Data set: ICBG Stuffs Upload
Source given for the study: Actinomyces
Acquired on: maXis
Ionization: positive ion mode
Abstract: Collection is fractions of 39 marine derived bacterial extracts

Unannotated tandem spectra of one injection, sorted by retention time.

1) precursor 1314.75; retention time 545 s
120.99 <343>; 149.00 <409>; 158.97 <1000>; 226.95 <993>; 227.95 <343>; 242.92 <380>; 294.94 <591>; 329.25 <343>; 362.93 <956>; 474.78 <409>; 497.39 <394>; 498.96 <350>; 601.18 <387>; 702.85 <540>; 806.17 <350>; 1011.70 <358>; 1043.71 <343>; 1134.34 <423>

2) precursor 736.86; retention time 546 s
146.21 <223>; 158.96 <603>; 226.95 <1000>; 230.94 <192>; 263.16 <167>; 263.19 <160>; 329.24 <293>; 332.27 <178>; 351.69 <192>; 362.93 <167>; 397.24 <237>; 398.23 <171>; 437.28 <185>; 440.20 <181>; 465.22 <293>; 498.90 <164>; 671.41 <213>; 685.20 <226>

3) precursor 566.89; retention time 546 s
62.98 <246>; 79.61 <174>; 90.98 <390>; 107.97 <186>; 117.69 <163>; 158.96 <1000>; 180.98 <170>; 197.10 <208>; 216.92 <167>; 226.95 <958>; 230.92 <170>; 278.54 <182>; 366.91 <178>; 410.57 <208>; 453.99 <178>; 518.76 <216>; 565.11 <193>; 565.38 <186>

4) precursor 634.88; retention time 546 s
73.53 <159>; 90.99 <245>; 93.30 <132>; 136.04 <137>; 158.96 <782>; 191.46 <148>; 205.08 <140>; 207.11 <172>; 226.95 <1000>; 227.95 <143>; 329.25 <280>; 330.25 <221>; 330.92 <162>; 397.22 <186>; 405.21 <132>; 587.51 <135>; 590.72 <154>; 620.41 <146>

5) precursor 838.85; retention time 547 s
158.96 <229>; 175.03 <106>; 212.92 <96>; 226.95 <1000>; 228.95 <108>; 294.93 <93>; 329.25 <231>; 330.25 <175>; 332.21 <86>; 362.93 <333>; 397.23 <86>; 398.23 <99>; 430.92 <153>; 465.21 <125>; 465.26 <116>; 473.32 <84>; 549.27 <93>; 695.11 <99>

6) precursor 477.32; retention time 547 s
125.06 <397>; 140.96 <404>; 153.06 <1000>; 154.06 <412>; 173.13 <448>; 205.04 <279>; 289.33 <294>; 305.18 <287>; 344.13 <309>; 365.20 <838>; 389.23 <323>; 390.31 <323>; 417.30 <471>; 452.87 <302>; 474.33 <346>; 475.29 <434>; 477.28 <353>; 477.32 <706>

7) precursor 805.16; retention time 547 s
123.04 <295>; 132.98 <279>; 140.37 <246>; 158.96 <760>; 226.95 <377>; 294.94 <301>; 302.14 <268>; 329.24 <1000>; 330.25 <295>; 362.93 <295>; 363.94 <262>; 397.22 <273>; 397.25 <344>; 430.93 <317>; 465.22 <426>; 466.22 <257>; 693.96 <284>; 803.23 <301>

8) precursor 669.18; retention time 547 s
128.95 <146>; 158.96 <226>; 175.14 <152>; 219.13 <143>; 226.95 <315>; 234.13 <140>; 249.10 <138>; 273.24 <138>; 329.24 <1000>; 330.25 <209>; 332.22 <158>; 488.83 <140>; 492.29 <155>; 512.49 <155>; 605.43 <138>; 648.77 <166>; 667.43 <146>; 667.48 <178>

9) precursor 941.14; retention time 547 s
72.96 <209>; 75.25 <168>; 113.51 <162>; 158.96 <438>; 226.95 <1000>; 243.94 <189>; 248.43 <168>; 282.03 <162>; 294.94 <303>; 329.24 <562>; 346.27 <162>; 362.92 <172>; 397.23 <162>; 465.21 <367>; 466.22 <280>; 636.51 <185>; 703.51 <175>; 937.70 <263>

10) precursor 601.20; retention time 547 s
126.60 <228>; 226.95 <321>; 232.19 <228>; 252.91 <250>; 323.14 <293>; 329.24 <1000>; 330.24 <402>; 389.22 <239>; 398.24 <228>; 411.26 <223>; 415.53 <228>; 485.38 <255>; 503.40 <277>; 578.04 <326>; 597.40 <228>; 598.88 <277>; 599.47 <418>; 601.48 <283>

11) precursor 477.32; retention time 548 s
95.06 <331>; 125.06 <547>; 153.05 <716>; 171.06 <399>; 172.07 <635>; 193.09 <297>; 206.13 <291>; 207.18 <372>; 210.90 <399>; 245.13 <311>; 305.18 <318>; 365.19 <480>; 415.23 <406>; 417.29 <446>; 417.33 <291>; 442.25 <344>; 475.32 <480>; 477.34 <1000>

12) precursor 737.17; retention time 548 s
78.80 <314>; 101.97 <211>; 143.92 <270>; 158.97 <1000>; 162.94 <270>; 164.95 <260>; 226.95 <701>; 233.11 <225>; 283.01 <216>; 294.99 <289>; 329.24 <534>; 378.88 <245>; 397.24 <436>; 465.22 <461>; 558.35 <230>; 653.62 <245>; 737.00 <289>; 737.51 <431>

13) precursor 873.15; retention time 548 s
92.64 <160>; 141.01 <177>; 158.96 <476>; 215.09 <191>; 226.95 <1000>; 298.94 <163>; 329.24 <809>; 362.93 <382>; 430.90 <201>; 465.22 <490>; 466.22 <219>; 467.21 <163>; 479.35 <163>; 485.30 <181>; 566.91 <188>; 812.58 <208>; 819.94 <184>; 851.93 <174>

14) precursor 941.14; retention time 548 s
56.16 <301>; 128.69 <260>; 158.97 <904>; 226.95 <717>; 227.96 <265>; 249.19 <242>; 294.94 <393>; 329.24 <854>; 330.24 <379>; 362.92 <256>; 397.22 <251>; 430.92 <324>; 465.22 <1000>; 466.22 <256>; 498.89 <279>; 567.90 <219>; 669.19 <288>; 842.82 <219>

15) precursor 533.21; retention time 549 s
80.32 <278>; 96.59 <320>; 158.96 <846>; 226.95 <864>; 230.94 <249>; 245.16 <272>; 327.54 <237>; 328.85 <373>; 329.14 <296>; 329.24 <1000>; 330.25 <243>; 357.23 <278>; 362.92 <243>; 373.24 <278>; 463.21 <284>; 471.36 <237>; 486.33 <314>; 531.44 <432>

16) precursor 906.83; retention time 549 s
92.25 <96>; 127.08 <101>; 158.96 <459>; 226.95 <1000>; 240.14 <89>; 256.18 <96>; 294.94 <244>; 329.24 <145>; 333.18 <87>; 335.98 <96>; 362.93 <519>; 363.93 <89>; 430.91 <354>; 432.93 <89>; 433.02 <103>; 465.23 <101>; 543.30 <105>; 592.84 <118>

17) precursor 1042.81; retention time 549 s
86.55 <123>; 158.96 <490>; 200.63 <126>; 226.95 <1000>; 227.95 <254>; 294.94 <152>; 298.92 <121>; 313.18 <142>; 362.92 <259>; 393.18 <123>; 430.92 <510>; 432.91 <169>; 498.91 <242>; 499.95 <123>; 566.89 <172>; 634.89 <186>; 686.47 <145>; 819.44 <121>

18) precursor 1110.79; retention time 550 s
59.74 <156>; 62.12 <166>; 71.32 <182>; 144.07 <160>; 226.09 <188>; 226.95 <1000>; 329.24 <208>; 330.27 <182>; 332.29 <163>; 362.93 <537>; 366.90 <185>; 430.92 <700>; 465.21 <182>; 498.91 <610>; 566.89 <527>; 634.87 <233>; 678.73 <153>; 701.80 <169>

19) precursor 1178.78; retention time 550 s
73.60 <127>; 131.95 <144>; 149.96 <130>; 158.96 <269>; 221.21 <149>; 226.95 <1000>; 227.96 <125>; 229.34 <139>; 236.31 <125>; 362.92 <375>; 430.91 <320>; 430.96 <238>; 465.21 <166>; 498.90 <224>; 498.97 <202>; 499.91 <176>; 703.48 <142>; 866.96 <147>

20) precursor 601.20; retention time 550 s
101.76 <167>; 102.84 <200>; 158.97 <444>; 226.95 <1000>; 226.99 <185>; 231.18 <182>; 253.90 <189>; 282.86 <167>; 298.92 <207>; 322.12 <222>; 329.24 <404>; 406.89 <174>; 537.35 <207>; 556.36 <182>; 598.35 <174>; 599.42 <189>; 599.50 <241>; 599.53 <215>

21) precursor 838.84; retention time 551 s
72.99 <32>; 80.64 <29>; 90.98 <39>; 115.49 <33>; 158.96 <309>; 159.96 <32>; 226.79 <46>; 226.95 <1000>; 227.29 <34>; 294.94 <78>; 301.07 <34>; 329.24 <36>; 330.24 <34>; 362.93 <165>; 363.93 <36>; 430.92 <70>; 432.92 <37>; 837.20 <32>

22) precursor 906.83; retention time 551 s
129.27 <78>; 142.03 <71>; 158.96 <330>; 205.91 <77>; 226.95 <1000>; 227.01 <77>; 227.97 <67>; 228.96 <86>; 294.94 <134>; 362.93 <282>; 430.92 <243>; 465.22 <118>; 519.39 <67>; 614.88 <67>; 618.44 <84>; 627.51 <78>; 634.86 <91>; 770.90 <67>

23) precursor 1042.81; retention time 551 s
158.96 <172>; 171.24 <109>; 226.95 <1000>; 227.96 <114>; 294.94 <131>; 362.93 <240>; 430.91 <687>; 430.98 <116>; 465.20 <101>; 498.90 <221>; 513.06 <103>; 514.35 <127>; 566.87 <105>; 566.90 <131>; 687.47 <105>; 770.87 <161>; 978.83 <118>; 1036.72 <103>

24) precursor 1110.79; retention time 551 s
158.97 <303>; 174.99 <211>; 226.95 <1000>; 227.11 <167>; 231.10 <167>; 237.10 <170>; 281.18 <170>; 316.05 <197>; 362.93 <259>; 363.93 <265>; 399.08 <180>; 430.19 <170>; 430.92 <745>; 431.94 <170>; 446.36 <170>; 498.90 <534>; 566.89 <391>; 567.88 <180>

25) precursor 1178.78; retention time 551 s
69.89 <160>; 72.78 <147>; 151.64 <173>; 158.97 <273>; 226.91 <150>; 226.95 <1000>; 242.92 <147>; 249.15 <163>; 354.49 <163>; 362.93 <210>; 430.91 <377>; 498.90 <323>; 498.95 <153>; 566.88 <233>; 791.92 <167>; 802.77 <153>; 815.34 <157>; 1127.69 <150>

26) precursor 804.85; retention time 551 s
89.06 <288>; 90.99 <214>; 113.53 <260>; 126.27 <209>; 158.96 <246>; 211.09 <316>; 220.13 <233>; 226.95 <1000>; 261.15 <233>; 329.25 <242>; 362.93 <349>; 430.91 <377>; 465.22 <279>; 582.76 <219>; 634.39 <228>; 638.84 <223>; 717.59 <228>; 737.01 <214>

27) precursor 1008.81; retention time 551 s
50.06 <235>; 148.35 <250>; 158.96 <465>; 226.95 <1000>; 227.95 <235>; 229.05 <260>; 242.91 <225>; 329.25 <370>; 420.83 <405>; 430.91 <225>; 465.21 <315>; 566.88 <225>; 567.00 <235>; 675.27 <225>; 753.70 <250>; 757.37 <230>; 890.44 <245>; 947.82 <265>

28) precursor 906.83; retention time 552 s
45.52 <74>; 116.20 <81>; 158.96 <326>; 203.67 <95>; 226.95 <1000>; 228.95 <113>; 242.93 <83>; 249.40 <70>; 294.93 <125>; 362.93 <448>; 390.20 <67>; 430.91 <246>; 498.90 <108>; 566.90 <69>; 612.33 <88>; 705.60 <71>; 865.35 <80>; 886.32 <90>

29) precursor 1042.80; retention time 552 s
116.90 <176>; 158.96 <466>; 178.95 <126>; 226.95 <1000>; 227.47 <164>; 227.95 <205>; 292.57 <123>; 294.94 <147>; 295.95 <129>; 362.93 <331>; 422.88 <123>; 430.91 <381>; 498.90 <197>; 500.91 <129>; 522.98 <152>; 566.87 <173>; 685.43 <138>; 686.47 <129>

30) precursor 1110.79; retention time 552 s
133.45 <210>; 158.96 <247>; 187.77 <243>; 226.95 <1000>; 242.93 <214>; 243.94 <230>; 247.90 <206>; 307.66 <214>; 362.92 <737>; 430.92 <609>; 430.99 <222>; 431.92 <333>; 454.72 <210>; 498.90 <255>; 566.89 <255>; 634.89 <296>; 702.83 <280>; 988.73 <226>

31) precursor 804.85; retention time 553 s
99.76 <370>; 158.96 <319>; 208.30 <319>; 226.95 <1000>; 227.95 <355>; 288.90 <326>; 307.15 <319>; 329.24 <585>; 330.88 <437>; 362.93 <585>; 364.90 <355>; 380.88 <363>; 381.30 <341>; 420.86 <333>; 430.93 <370>; 549.49 <348>; 595.41 <341>; 738.51 <341>

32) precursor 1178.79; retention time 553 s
114.42 <220>; 226.68 <203>; 226.95 <1000>; 226.98 <185>; 227.96 <185>; 264.36 <172>; 268.96 <189>; 294.94 <194>; 296.93 <189>; 362.94 <427>; 379.92 <185>; 430.91 <273>; 430.95 <247>; 557.38 <185>; 566.89 <229>; 567.29 <207>; 704.42 <181>; 838.08 <220>

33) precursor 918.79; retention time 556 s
83.84 <376>; 158.96 <872>; 159.97 <444>; 213.01 <453>; 226.95 <1000>; 242.92 <419>; 262.91 <504>; 296.02 <419>; 314.04 <581>; 325.21 <453>; 331.31 <385>; 375.88 <367>; 378.91 <410>; 556.98 <385>; 566.92 <367>; 677.98 <658>; 702.71 <419>; 790.00 <564>

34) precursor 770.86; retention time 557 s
52.20 <312>; 158.96 <422>; 185.10 <336>; 195.06 <398>; 226.95 <1000>; 304.16 <516>; 400.70 <328>; 405.29 <422>; 456.85 <312>; 486.76 <305>; 487.86 <453>; 521.15 <312>; 545.76 <312>; 546.40 <312>; 558.66 <352>; 558.81 <328>; 759.93 <320>; 770.63 <320>

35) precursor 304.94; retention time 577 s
68.30 <475>; 129.89 <449>; 149.90 <449>; 156.98 <390>; 157.99 <347>; 179.37 <432>; 181.86 <407>; 183.93 <331>; 225.07 <390>; 227.88 <610>; 235.87 <602>; 237.88 <483>; 244.94 <491>; 245.90 <1000>; 247.89 <339>; 258.91 <483>; 263.91 <898>; 270.94 <339>

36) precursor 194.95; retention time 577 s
69.32 <299>; 69.58 <358>; 89.97 <373>; 92.42 <231>; 101.96 <291>; 110.94 <313>; 116.93 <284>; 120.95 <724>; 134.95 <239>; 138.96 <403>; 144.97 <299>; 145.00 <388>; 156.96 <299>; 156.99 <269>; 158.95 <254>; 168.07 <261>; 170.96 <299>; 174.98 <1000>

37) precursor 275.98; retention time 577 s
103.82 <245>; 134.94 <240>; 141.95 <279>; 150.92 <346>; 167.92 <260>; 177.91 <298>; 183.91 <341>; 185.92 <399>; 187.48 <250>; 195.91 <404>; 198.93 <279>; 200.92 <279>; 216.94 <510>; 231.93 <385>; 234.95 <1000>; 240.91 <245>; 252.96 <264>; 265.04 <245>

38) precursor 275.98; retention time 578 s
125.98 <187>; 158.93 <269>; 160.91 <187>; 165.90 <213>; 167.92 <254>; 168.92 <190>; 169.92 <496>; 178.92 <231>; 184.91 <299>; 185.88 <205>; 198.93 <761>; 201.92 <321>; 213.92 <198>; 216.95 <511>; 224.41 <194>; 234.95 <1000>; 236.94 <317>; 236.96 <261>

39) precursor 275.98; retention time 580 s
120.06 <257>; 122.96 <327>; 134.97 <252>; 165.90 <450>; 167.92 <792>; 183.91 <352>; 185.93 <267>; 186.94 <267>; 194.48 <307>; 194.87 <252>; 198.93 <500>; 199.93 <470>; 201.92 <317>; 207.44 <277>; 209.96 <366>; 216.94 <1000>; 232.42 <317>; 234.95 <975>

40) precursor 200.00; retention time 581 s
63.98 <355>; 116.93 <355>; 121.95 <822>; 122.95 <496>; 126.95 <378>; 134.94 <370>; 138.96 <733>; 139.97 <422>; 152.95 <355>; 156.96 <548>; 158.97 <519>; 168.98 <370>; 174.01 <400>; 174.98 <1000>; 176.98 <333>; 177.44 <363>; 186.94 <422>; 194.91 <333>

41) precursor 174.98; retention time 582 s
66.49 <195>; 90.98 <391>; 97.95 <383>; 104.85 <328>; 113.98 <227>; 120.95 <328>; 122.02 <328>; 125.48 <398>; 130.01 <328>; 134.94 <148>; 138.95 <430>; 141.18 <94>; 145.49 <297>; 145.93 <195>; 152.95 <438>; 156.96 <1000>; 158.97 <344>; 174.98 <953>

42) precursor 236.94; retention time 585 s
47.44 <610>; 58.74 <484>; 93.68 <516>; 116.93 <589>; 124.19 <537>; 128.95 <505>; 134.90 <484>; 156.91 <495>; 159.44 <579>; 167.92 <674>; 168.93 <505>; 173.93 <568>; 175.91 <600>; 178.92 <505>; 194.39 <484>; 198.93 <1000>; 201.45 <653>; 228.89 <495>

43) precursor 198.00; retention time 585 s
100.24 <351>; 117.93 <298>; 120.95 <1000>; 122.95 <571>; 131.97 <369>; 135.95 <363>; 138.95 <447>; 138.96 <530>; 140.96 <488>; 150.24 <357>; 152.96 <333>; 156.97 <857>; 158.97 <738>; 159.00 <315>; 172.96 <303>; 174.98 <762>; 194.91 <298>; 194.98 <357>

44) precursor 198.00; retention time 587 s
68.11 <239>; 69.63 <234>; 78.67 <328>; 109.04 <229>; 109.66 <299>; 115.99 <299>; 120.64 <249>; 120.95 <443>; 122.95 <308>; 134.94 <259>; 138.95 <368>; 140.96 <667>; 156.97 <537>; 158.97 <587>; 162.03 <299>; 174.98 <1000>; 176.98 <667>; 187.96 <244>

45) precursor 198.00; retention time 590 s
78.89 <200>; 91.46 <196>; 108.60 <200>; 113.96 <200>; 116.97 <193>; 118.43 <211>; 120.95 <476>; 126.96 <215>; 130.39 <200>; 138.96 <559>; 138.96 <1000>; 140.96 <358>; 156.96 <427>; 157.97 <223>; 158.97 <238>; 174.98 <483>; 175.99 <238>; 194.99 <189>

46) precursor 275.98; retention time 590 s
112.71 <225>; 132.91 <277>; 160.91 <225>; 168.92 <234>; 180.90 <247>; 180.92 <260>; 186.93 <286>; 194.91 <229>; 198.93 <524>; 203.94 <225>; 208.92 <390>; 213.93 <351>; 216.94 <286>; 231.91 <273>; 234.95 <1000>; 235.95 <584>; 252.96 <290>; 254.96 <255>

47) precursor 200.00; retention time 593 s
53.00 <312>; 82.56 <306>; 106.99 <301>; 116.93 <330>; 120.95 <405>; 122.95 <1000>; 126.95 <347>; 134.95 <364>; 136.93 <347>; 138.96 <977>; 139.96 <457>; 140.96 <601>; 141.96 <405>; 155.98 <330>; 156.97 <526>; 158.00 <439>; 174.98 <422>; 176.98 <589>

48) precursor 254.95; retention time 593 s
93.19 <319>; 112.92 <243>; 148.20 <319>; 149.91 <248>; 160.91 <252>; 167.92 <267>; 168.93 <229>; 183.92 <314>; 185.93 <367>; 194.88 <252>; 198.93 <405>; 210.54 <252>; 216.94 <414>; 230.93 <286>; 234.95 <1000>; 235.94 <333>; 252.95 <395>; 252.99 <390>

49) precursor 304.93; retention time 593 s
83.96 <326>; 143.37 <354>; 163.85 <354>; 183.98 <403>; 215.90 <368>; 227.88 <1000>; 228.88 <340>; 237.88 <771>; 238.38 <368>; 243.90 <625>; 245.89 <562>; 245.93 <424>; 246.95 <340>; 248.82 <319>; 260.40 <333>; 263.90 <444>; 268.90 <340>; 281.92 <333>

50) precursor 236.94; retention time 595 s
128.47 <369>; 132.90 <433>; 149.90 <396>; 168.92 <460>; 178.91 <540>; 180.92 <380>; 183.91 <578>; 191.42 <273>; 193.95 <342>; 198.93 <583>; 199.93 <289>; 200.95 <348>; 201.44 <326>; 201.92 <310>; 211.42 <278>; 217.96 <294>; 218.93 <267>; 234.95 <1000>

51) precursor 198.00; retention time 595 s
103.93 <253>; 106.99 <154>; 116.93 <175>; 119.28 <214>; 120.95 <523>; 122.95 <193>; 136.96 <189>; 137.04 <172>; 137.85 <158>; 138.96 <274>; 140.96 <305>; 156.97 <572>; 157.96 <175>; 160.92 <182>; 168.96 <203>; 174.98 <1000>; 176.98 <340>; 193.00 <189>

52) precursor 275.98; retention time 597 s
55.87 <179>; 116.95 <162>; 146.10 <162>; 147.04 <182>; 150.93 <159>; 177.91 <241>; 178.92 <212>; 180.92 <200>; 182.92 <165>; 183.91 <197>; 198.93 <1000>; 199.93 <159>; 204.95 <206>; 213.92 <218>; 216.94 <447>; 234.95 <732>; 236.95 <197>; 246.41 <179>

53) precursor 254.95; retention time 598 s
132.91 <483>; 138.96 <275>; 141.21 <261>; 147.33 <299>; 149.91 <341>; 167.92 <270>; 182.88 <284>; 183.91 <289>; 184.19 <280>; 194.90 <265>; 198.93 <924>; 200.94 <265>; 202.91 <384>; 216.94 <536>; 222.92 <275>; 234.95 <1000>; 236.95 <460>; 252.95 <332>

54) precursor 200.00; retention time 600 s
71.66 <267>; 106.99 <359>; 120.95 <359>; 122.95 <364>; 128.95 <272>; 131.60 <244>; 138.96 <830>; 140.96 <507>; 154.25 <281>; 156.96 <309>; 157.96 <221>; 158.97 <797>; 162.87 <212>; 174.98 <1000>; 176.98 <428>; 192.98 <235>; 193.98 <226>; 198.41 <240>

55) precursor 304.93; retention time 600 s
45.41 <286>; 177.85 <280>; 209.87 <360>; 209.90 <343>; 220.41 <389>; 222.44 <263>; 227.88 <417>; 228.88 <389>; 236.91 <280>; 237.88 <451>; 238.92 <354>; 245.89 <1000>; 247.86 <303>; 255.90 <292>; 261.91 <366>; 263.90 <989>; 264.91 <292>; 272.93 <286>

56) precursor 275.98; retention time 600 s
45.33 <197>; 133.91 <390>; 163.91 <264>; 181.93 <197>; 182.92 <213>; 183.93 <232>; 183.95 <197>; 194.91 <319>; 197.38 <205>; 198.93 <1000>; 200.92 <252>; 212.94 <201>; 216.94 <500>; 217.94 <220>; 234.95 <937>; 235.96 <248>; 236.93 <256>; 236.96 <331>

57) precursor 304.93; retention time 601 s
174.91 <182>; 182.88 <197>; 209.88 <212>; 218.88 <163>; 225.89 <163>; 227.89 <580>; 237.88 <155>; 242.90 <227>; 243.91 <239>; 245.90 <481>; 246.90 <189>; 262.94 <235>; 263.91 <1000>; 264.90 <265>; 265.92 <189>; 274.39 <201>; 284.88 <205>; 303.19 <224>
